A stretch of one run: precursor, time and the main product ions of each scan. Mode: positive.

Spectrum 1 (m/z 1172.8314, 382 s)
Ion m/z,Abundance
184.0743,5
721.4819,7
758.5685,41
759.5616,8
759.5863,6
780.5446,58
780.5746,19
781.5491,37
782.5599,11
782.5963,4
792.6036,4
804.5494,13
804.5872,6
805.5524,4
806.5272,5
806.5522,11
806.6028,6
807.5457,7
807.5778,14
808.5926,5
830.5593,8
1172.8320,100

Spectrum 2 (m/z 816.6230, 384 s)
Ion m/z,Abundance
184.0735,13
758.5695,100
816.6113,37

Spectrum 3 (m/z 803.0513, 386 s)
Ion m/z,Abundance
184.0741,9
219.1859,1
478.3314,9
479.3358,3
502.3255,5
503.3311,2
504.3455,3
522.3596,1
526.3095,2
526.3752,1
601.5241,3
661.4353,1
661.9435,1
664.2823,3
782.5526,3
784.5857,24
784.6501,2
785.5878,2
797.5165,2
803.0540,100

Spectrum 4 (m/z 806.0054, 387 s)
Ion m/z,Abundance
184.0731,78
185.0774,8
601.5228,6
622.4976,12
622.5215,4
623.4985,25
746.4847,13
747.4982,30
747.5635,19
747.5957,23
760.5865,5
780.5524,15
781.5577,18
784.5892,67
785.5858,100
786.5964,40
804.0067,4

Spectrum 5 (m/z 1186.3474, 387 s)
Ion m/z,Abundance
184.0723,4
597.4888,3
623.5068,2
746.5615,3
747.4914,2
758.5703,13
759.5748,2
780.5468,30
781.5218,2
781.5591,8
782.5638,7
783.5598,2
784.5822,33
785.6032,3
804.5480,4
806.5699,45
807.5677,19
808.5832,20
830.5684,23
1186.3427,100

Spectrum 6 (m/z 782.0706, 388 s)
Ion m/z,Abundance
184.0726,100
597.4792,4
598.4903,7
722.4897,15
758.5617,7
759.5610,6
760.5739,6
780.0417,8
780.5396,6
782.0638,10

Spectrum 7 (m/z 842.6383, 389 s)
Ion m/z,Abundance
184.0728,11
784.5838,100
842.6344,22

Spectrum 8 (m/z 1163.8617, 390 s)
Ion m/z,Abundance
184.0741,9
758.5526,17
758.5783,50
759.5466,5
759.5744,19
759.6116,8
760.5634,5
784.5867,100
784.6389,4
785.5896,68
1163.8506,64

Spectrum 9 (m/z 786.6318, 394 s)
Ion m/z,Abundance
124.9996,4
184.0728,100
185.0760,49
186.0776,22
784.0825,10

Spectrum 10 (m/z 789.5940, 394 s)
Ion m/z,Abundance
184.0728,39
185.0765,7
186.0773,7
606.4927,16
729.4794,6
730.4841,89
731.6046,100
772.5861,11
784.5804,9

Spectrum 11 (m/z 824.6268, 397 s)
Ion m/z,Abundance
184.0732,18
766.5754,100

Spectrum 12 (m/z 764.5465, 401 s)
Ion m/z,Abundance
184.0724,15
185.0775,6
186.0770,7
579.5336,100
581.4811,6
623.5038,7
705.4844,44

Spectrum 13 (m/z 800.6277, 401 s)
Ion m/z,Abundance
184.0739,30
185.0762,6
742.5732,100

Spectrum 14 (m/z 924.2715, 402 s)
Ion m/z,Abundance
223.0629,2
266.9999,3
281.0521,5
297.0837,2
341.0172,8
355.0703,23
371.1022,24
415.0383,1
429.0886,20
445.1201,15
503.1093,3
519.1382,3
651.1443,1
889.2275,15
924.2723,100

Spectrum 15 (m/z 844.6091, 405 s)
Ion m/z,Abundance
184.0718,13
760.5807,2
761.5867,13
786.5990,4
844.6191,100

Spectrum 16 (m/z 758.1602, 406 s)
Ion m/z,Abundance
184.0737,100

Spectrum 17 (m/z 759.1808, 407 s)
Ion m/z,Abundance
184.0731,100
185.0753,12

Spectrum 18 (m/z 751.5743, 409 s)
Ion m/z,Abundance
203.1792,5
361.2739,90
362.2773,100
364.2624,6
365.2633,5
387.2880,11
388.2940,16
390.2764,70
391.2793,62
484.2829,9
485.2866,12
609.5205,6
610.5252,88
733.5413,11
749.1421,4

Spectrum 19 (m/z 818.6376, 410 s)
Ion m/z,Abundance
184.0729,23
760.5828,100

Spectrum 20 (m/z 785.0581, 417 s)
Ion m/z,Abundance
184.0729,100
185.0743,5
760.5857,5
761.5770,7
782.5605,5
785.0630,6

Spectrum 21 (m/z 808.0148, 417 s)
Ion m/z,Abundance
184.0736,49
185.0789,7
603.5276,7
625.5181,20
749.5105,33
786.6022,77
787.6073,100
788.6105,31

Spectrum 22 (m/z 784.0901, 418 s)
Ion m/z,Abundance
184.0717,100
185.0775,6

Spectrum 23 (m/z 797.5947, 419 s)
Ion m/z,Abundance
184.0729,100
185.0764,10
625.5174,8
749.5138,11
786.5997,91

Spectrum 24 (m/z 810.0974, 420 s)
Ion m/z,Abundance
184.0731,100
626.5219,5
750.5148,6
786.6055,5
787.6067,4
808.5797,5

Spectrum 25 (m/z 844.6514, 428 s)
Ion m/z,Abundance
184.0730,13
786.6006,100

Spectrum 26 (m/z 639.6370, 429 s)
Ion m/z,Abundance
88.1126,31
264.2716,6
510.1954,4
516.5128,2
534.5078,9
534.5285,12
534.5513,7
552.5423,3
552.5579,3
622.3094,16
622.3395,3
622.4270,4
639.6370,100

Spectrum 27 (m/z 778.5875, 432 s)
Ion m/z,Abundance
184.0719,4
385.2737,22
386.2755,44
387.2804,33
389.3038,52
390.2764,25
392.2926,17
393.2955,20
394.3020,11
637.5518,100
720.5912,16
760.5454,4

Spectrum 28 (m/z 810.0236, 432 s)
Ion m/z,Abundance
184.0731,100
626.5248,4
750.5220,12
750.5645,5
785.6613,12
807.6349,16

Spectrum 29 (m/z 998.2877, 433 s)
Ion m/z,Abundance
221.0854,1
223.0616,1
267.0002,1
281.0518,4
297.0833,1
341.0173,5
355.0703,15
371.1014,17
415.0509,1
429.0898,12
445.1211,10
503.1082,6
519.1368,3
725.1661,1
963.2482,10
998.2895,100

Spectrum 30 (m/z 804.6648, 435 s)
Ion m/z,Abundance
184.0732,19
579.5386,5
580.5427,6
621.4865,4
663.5721,8
745.4898,5
746.6033,100

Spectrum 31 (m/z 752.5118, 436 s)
Ion m/z,Abundance
203.1798,6
269.2271,5
294.3168,6
307.3005,6
361.2740,100
392.2929,83
466.3315,5
484.2834,14
611.5399,52
734.5474,8

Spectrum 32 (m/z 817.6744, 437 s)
Ion m/z,Abundance
184.0735,20
465.3458,2
758.5197,3
759.6346,34
799.6624,2
817.6752,100

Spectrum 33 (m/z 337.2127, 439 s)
Ion m/z,Abundance
59.0633,100
135.1130,6
147.1244,4
337.2116,65

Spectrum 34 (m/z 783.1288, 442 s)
Ion m/z,Abundance
184.0733,100
236.2290,6
783.1240,7

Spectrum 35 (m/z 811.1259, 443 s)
Ion m/z,Abundance
184.0733,100
627.5358,10
751.5270,12
752.5269,6
788.6196,9
793.6577,4

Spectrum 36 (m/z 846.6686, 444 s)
Ion m/z,Abundance
184.0732,11
788.6151,100

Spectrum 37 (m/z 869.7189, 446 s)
Ion m/z,Abundance
184.0731,12
811.6672,100

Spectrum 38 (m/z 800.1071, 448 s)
Ion m/z,Abundance
184.0733,100
788.6196,17
789.6197,16
800.1124,16

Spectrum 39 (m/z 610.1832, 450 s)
Ion m/z,Abundance
221.0843,7
266.9987,6
281.0505,8
311.2582,6
313.2738,3
337.2727,3
339.2898,6
355.0704,40
400.9868,4
415.0381,3
489.0576,2
575.5039,16
577.1340,2
610.1843,100

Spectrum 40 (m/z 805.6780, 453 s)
Ion m/z,Abundance
143.1163,1
143.1548,5
184.0732,17
622.6146,1
746.6055,2
805.6738,100

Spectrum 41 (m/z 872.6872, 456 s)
Ion m/z,Abundance
184.0728,15
814.6304,100

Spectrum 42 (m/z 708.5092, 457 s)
Ion m/z,Abundance
495.2689,9
551.3278,12
607.3895,21
663.4575,43
708.5108,100

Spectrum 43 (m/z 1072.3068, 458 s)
Ion m/z,Abundance
221.0847,1
267.0045,1
281.0506,3
297.0805,1
341.0179,3
355.0689,14
371.0999,13
415.0373,1
429.0845,8
445.1223,8
503.1083,5
519.1402,2
577.1349,1
664.4556,1
665.4533,1
681.4993,1
1021.2202,1
1037.2731,10
1068.8472,1
1072.3102,100

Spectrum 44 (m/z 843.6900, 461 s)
Ion m/z,Abundance
184.0713,47
646.6271,6
685.4599,10
740.5204,12
783.5250,5
783.6130,5
784.5380,30
784.6099,13
785.5304,5
785.5958,100
785.6359,15
785.6613,21
786.5969,8
787.6026,35
787.6338,22
808.6650,13

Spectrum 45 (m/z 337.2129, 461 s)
Ion m/z,Abundance
59.0630,100
59.0847,4
337.2170,32

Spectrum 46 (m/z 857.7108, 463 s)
Ion m/z,Abundance
184.0730,11
799.6639,100
857.7149,32

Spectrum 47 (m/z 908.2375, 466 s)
Ion m/z,Abundance
223.0603,1
266.9995,2
281.0522,5
297.0813,2
299.0610,1
341.0169,5
355.0705,17
371.1021,19
429.0916,9
445.1206,14
503.0955,1
519.1431,2
521.1125,1
813.7058,1
908.2381,100

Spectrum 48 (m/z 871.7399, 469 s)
Ion m/z,Abundance
184.0733,13
813.6844,100
871.7344,18

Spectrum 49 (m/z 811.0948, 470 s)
Ion m/z,Abundance
184.0724,18
264.2698,14
626.5895,10
627.5883,70
630.6152,23
648.6237,7
750.5845,10
751.5789,100
752.5887,12
792.6760,53
793.6589,8

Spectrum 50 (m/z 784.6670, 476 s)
Ion m/z,Abundance
184.0733,50
236.2369,7
264.2678,10
586.5878,7
604.5993,44
622.6044,6
643.5887,5
725.5060,9
766.6525,100

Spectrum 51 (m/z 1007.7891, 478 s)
Ion m/z,Abundance
413.2664,60
617.5095,100
1007.7847,87

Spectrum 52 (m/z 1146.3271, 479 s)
Ion m/z,Abundance
221.0849,1
266.9996,1
281.0522,4
297.0839,1
341.0186,4
355.0711,15
371.1025,15
415.0370,1
429.0900,13
445.1204,12
503.1075,5
519.1387,2
577.1279,1
651.1497,1
741.1920,1
889.2307,1
1095.2565,1
1111.2937,15
1146.3284,100

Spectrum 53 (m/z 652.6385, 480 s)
Ion m/z,Abundance
59.0633,9
263.2368,3
353.2641,2
355.2849,21
355.3185,2
379.2826,19
381.2987,1
407.3193,5
435.3278,3
435.3492,6
463.3723,2
491.4052,2
519.4398,5
547.4749,6
575.4823,2
575.5054,8
616.5896,2
617.5377,5
617.5648,2
634.6096,4
635.5598,1
652.6324,100

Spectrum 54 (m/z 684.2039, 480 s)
Ion m/z,Abundance
147.0655,2
207.0318,3
221.0847,6
266.9990,2
281.0518,4
295.1022,2
341.0181,20
355.0706,14
400.9842,2
429.0896,34
684.2023,100

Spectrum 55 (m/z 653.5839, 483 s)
Ion m/z,Abundance
59.0627,15
339.2849,2
355.2889,1
356.2899,2
380.2741,2
380.2920,2
436.3456,4
548.4755,1
576.4923,1
576.5150,1
618.5397,5
618.5753,3
653.5784,100

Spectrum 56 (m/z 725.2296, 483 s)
Ion m/z,Abundance
59.0625,13
413.2688,6
643.5220,67
643.5492,5
664.4788,4
665.4559,44
725.2310,100

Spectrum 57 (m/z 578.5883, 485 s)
Ion m/z,Abundance
266.2856,22
284.2888,2
284.3053,2
312.3249,10
560.5720,29
578.5873,100

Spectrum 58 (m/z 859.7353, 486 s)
Ion m/z,Abundance
184.0735,14
801.6856,100
859.7340,31

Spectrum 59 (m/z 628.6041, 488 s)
Ion m/z,Abundance
155.1445,1
262.2521,13
264.2672,13
280.2637,3
327.2829,2
340.3015,2
383.3167,4
411.3457,16
439.3813,9
467.4025,3
499.2265,1
579.4938,1
593.5131,1
593.5433,6
593.5638,2
598.5926,5
610.5885,8
611.3638,4
611.4041,1
611.5193,1
628.5967,100

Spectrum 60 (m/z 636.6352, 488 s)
Ion m/z,Abundance
59.0618,4
250.2533,7
264.2695,28
282.2776,4
601.5252,31
601.5917,5
618.6124,100
619.6141,5

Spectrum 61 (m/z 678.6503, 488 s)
Ion m/z,Abundance
59.0632,6
261.2230,2
291.2278,2
379.2890,8
381.3006,12
383.3071,5
407.3184,5
433.3369,3
461.3628,2
573.5066,3
579.5703,2
580.5443,4
601.5178,3
601.5415,2
642.6480,2
643.4980,3
643.5730,5
643.6451,3
661.4464,13
661.5335,8
668.5984,2
678.6470,100

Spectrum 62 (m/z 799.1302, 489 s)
Ion m/z,Abundance
184.0760,7
250.2523,11
252.2700,7
264.2681,24
282.2816,5
600.5829,8
600.6153,14
601.6090,5
618.6161,59
618.6493,11
619.6400,5
636.6317,11
780.6333,17
780.6765,100
781.6154,7
781.6630,17
781.6949,8

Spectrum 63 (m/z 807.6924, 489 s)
Ion m/z,Abundance
184.0719,2
491.3779,1
600.6080,1
624.4843,2
624.5356,1
624.5751,3
624.6237,4
747.5160,1
748.5169,2
748.5580,3
748.6202,14
749.6174,1
805.0739,1
807.6872,100

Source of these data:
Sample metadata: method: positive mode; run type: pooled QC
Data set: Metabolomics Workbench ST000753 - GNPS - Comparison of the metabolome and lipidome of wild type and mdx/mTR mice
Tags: Metabolomics Workbench, ST000753, MS analysis
